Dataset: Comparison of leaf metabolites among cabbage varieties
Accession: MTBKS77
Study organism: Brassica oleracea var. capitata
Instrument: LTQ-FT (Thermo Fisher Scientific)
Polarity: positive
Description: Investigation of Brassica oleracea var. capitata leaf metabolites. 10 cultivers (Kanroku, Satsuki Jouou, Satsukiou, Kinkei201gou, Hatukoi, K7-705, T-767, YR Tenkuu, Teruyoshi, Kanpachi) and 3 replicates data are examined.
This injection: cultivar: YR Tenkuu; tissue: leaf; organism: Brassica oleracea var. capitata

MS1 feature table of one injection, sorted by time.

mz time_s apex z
410.037 450 1.2e4 -
198.097 452 1.3e4 -
376.046 452 1.1e4 -
266.228 452 7.5e3 -
249.206 454 2.4e4 -
150.058 454 2.0e4 -
610.210 454 1.9e4 -
147.076 456 1.8e4 -
215.849 456 1.1e4 -
811.376 458 1.6e4 -
360.141 458 7.0e3 -
308.091 460 1.6e4 -
242.087 460 1.0e4 -
210.060 462 2.6e4 -
224.185 462 1.1e4 -
249.206 464 2.5e4 -
223.509 464 7.2e3 -
379.029 466 8.8e3 -
377.032 468 1.2e4 -
195.087 470 1.4e4 -
426.009 470 1.1e4 -
230.988 470 7.1e3 -
409.019 472 2.3e4 -
427.016 472 1.8e4 -
230.990 474 2.5e4 -
198.185 474 9.7e3 -
308.091 476 1.5e4 -
391.284 476 1.4e4 -
379.967 476 1.3e4 -
308.000 476 1.2e4 -
906.930 476 1.1e4 -
210.057 476 9.9e3 -
1102.620 476 9.0e3 -
382.029 480 1.0e4 -
236.184 482 3.1e4 -
381.035 482 1.8e4 -
159.113 482 1.2e4 -
1118.763 485 5.9e3 -
437.959 489 6.7e3 -
230.990 490 2.8e4 -
